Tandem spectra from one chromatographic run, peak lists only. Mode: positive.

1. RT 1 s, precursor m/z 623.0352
289.944	5
331.955	9
351.960	7
393.970	22
413.977	13
415.973	13
455.986	16
457.982	5
475.994	22
477.989	40
540.006	97
541.009	13
558.015	33
623.032	100

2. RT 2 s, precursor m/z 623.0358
289.943	4
331.954	10
351.963	7
393.971	16
413.977	13
415.974	14
455.987	21
457.982	4
475.992	22
477.990	38
540.006	98
541.009	11
558.016	33
623.031	100

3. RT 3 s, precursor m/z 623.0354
331.955	9
351.959	8
393.972	22
413.975	13
415.974	14
455.988	22
457.985	7
475.992	25
477.989	41
478.996	5
540.006	96
541.008	14
558.018	34
623.033	100

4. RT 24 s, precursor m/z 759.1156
121.065	48
122.069	4
138.091	13
622.030	100
623.034	12
624.036	3

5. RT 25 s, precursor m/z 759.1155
121.064	37
122.069	2
138.091	16
622.029	100
623.035	15

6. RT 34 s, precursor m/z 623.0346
289.944	5
331.954	10
351.960	5
393.969	18
413.977	16
415.972	14
455.988	20
475.993	18
477.989	36
478.987	5
540.006	100
541.008	11
558.017	32
623.032	99

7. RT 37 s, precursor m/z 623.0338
289.944	5
331.952	8
351.960	5
393.970	16
413.978	10
415.972	15
455.987	15
457.982	5
475.994	20
477.990	38
540.006	91
541.008	11
558.018	26
623.031	100

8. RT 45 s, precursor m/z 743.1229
105.071	23
122.095	21
203.100	3
622.027	100
623.030	11
624.022	3

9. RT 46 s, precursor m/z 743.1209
105.069	26
106.073	4
122.096	9
622.030	100
623.031	15
624.029	3

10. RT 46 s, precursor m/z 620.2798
287.945	6
331.953	9
351.960	6
393.971	19
413.979	14
415.973	14
455.988	16
457.983	7
475.993	20
477.989	41
540.007	100
541.010	12
558.017	31
559.015	4

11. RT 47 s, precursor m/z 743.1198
105.070	26
106.073	3
122.097	12
540.005	2
622.029	100
623.029	13
624.042	2

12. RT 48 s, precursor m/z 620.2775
289.938	5
331.953	9
351.958	6
353.956	5
393.969	16
413.975	15
415.972	12
455.986	17
457.982	6
475.991	15
477.989	33
540.006	100
541.008	8
558.015	29

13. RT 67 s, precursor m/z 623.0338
289.943	6
331.952	7
351.958	7
393.969	21
413.975	10
415.973	13
455.987	16
475.993	19
477.990	36
478.987	5
540.005	100
541.010	13
558.017	28
623.032	90

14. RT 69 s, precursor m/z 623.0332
289.944	6
331.953	8
351.960	5
393.969	19
413.975	13
415.973	12
455.988	18
457.983	7
475.994	18
477.989	41
540.007	100
541.007	11
558.018	31
623.032	95

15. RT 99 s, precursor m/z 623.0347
289.943	7
331.952	10
351.959	7
393.971	19
413.977	10
415.972	12
455.987	18
457.985	6
475.994	19
477.990	37
540.005	100
541.006	13
558.017	31
623.031	90

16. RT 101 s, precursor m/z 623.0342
289.942	6
331.953	11
351.960	9
393.971	19
413.978	10
415.973	12
455.987	17
457.981	5
475.994	21
477.988	41
540.007	100
541.010	13
558.016	36
623.031	93

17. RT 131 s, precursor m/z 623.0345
289.944	5
331.953	9
351.960	9
393.970	18
395.970	6
413.978	13
415.972	13
455.987	18
475.996	16
477.990	40
540.006	100
541.010	9
558.017	31
623.032	88

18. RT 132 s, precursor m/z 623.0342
331.954	10
351.960	8
393.971	22
395.967	6
413.976	13
415.972	14
455.988	19
457.978	6
475.995	20
477.988	44
540.006	100
541.012	11
558.018	31
623.033	100

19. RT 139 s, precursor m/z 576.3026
110.071	8
213.122	11
217.122	36
245.127	17
266.121	13
314.171	100
315.175	21
331.160	20
350.204	7
363.179	12
428.210	23
429.212	9
500.231	8
576.300	16

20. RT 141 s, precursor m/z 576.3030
110.072	8
213.122	10
217.121	36
227.101	6
245.130	18
249.096	7
266.122	9
314.171	100
315.175	21
331.159	14
363.175	10
428.213	17
573.323	6
576.298	15

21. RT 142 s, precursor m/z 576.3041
155.093	5
217.119	29
218.119	4
235.118	6
245.127	7
266.124	16
314.171	100
315.173	14
363.178	11
419.722	4
428.215	6
500.235	4
573.311	8
576.296	7

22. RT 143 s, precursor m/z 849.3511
229.155	100
230.158	19
231.096	29
242.148	20
245.078	29
262.101	36
346.124	22
358.160	37
375.185	27
475.167	72
486.219	25
588.250	24
716.300	20
849.346	80

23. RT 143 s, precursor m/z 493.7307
84.043	7
129.065	6
155.081	21
229.156	52
230.114	100
230.158	8
240.096	18
240.169	10
241.082	7
244.130	8
354.148	6
355.122	6
466.153	6
483.181	6

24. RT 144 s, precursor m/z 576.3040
110.070	4
217.118	25
245.128	6
249.096	4
266.124	13
314.170	100
315.174	19
331.161	5
363.175	10
419.719	3
428.214	5
524.310	4
573.317	7
576.302	10

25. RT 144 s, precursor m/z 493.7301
127.086	5
133.065	6
155.083	14
213.085	6
229.155	34
230.114	100
230.159	5
240.096	11
244.092	7
258.108	8
268.164	6
337.114	6
354.138	6
355.121	5

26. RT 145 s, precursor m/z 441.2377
134.068	9
169.133	36
197.128	50
198.132	14
213.123	26
217.115	10
227.103	100
228.105	9
229.120	11
235.121	9
244.122	12
314.174	8
326.168	46
441.231	17

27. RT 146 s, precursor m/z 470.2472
95.046	7
128.070	10
129.102	9
133.060	8
147.082	7
149.067	7
151.089	20
171.095	12
199.088	100
227.084	20
244.129	25
244.162	11
371.215	7
470.240	11

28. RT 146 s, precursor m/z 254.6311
84.045	4
110.073	22
120.078	4
124.112	5
138.035	5
158.123	4
164.056	12
165.059	14
166.064	8
180.093	3
210.059	100
211.064	13
212.053	9
227.112	4

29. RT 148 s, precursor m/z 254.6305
110.070	100
111.075	7
120.079	8
141.067	7
165.061	15
166.068	10
173.986	8
181.094	10
210.059	67
211.063	8
212.052	9
227.114	18
228.124	13
232.145	7

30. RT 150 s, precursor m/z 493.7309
129.064	6
155.081	8
183.149	6
209.091	7
229.154	100
230.113	23
230.155	11
240.100	19
243.113	7
244.091	10
258.109	11
355.120	7
372.150	9
373.139	6

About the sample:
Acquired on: maXis
Setting: bioreactor
Time: 24 h
Treatment: Cholic acid
Title: Bile Acid Bioreactor Samples
Repository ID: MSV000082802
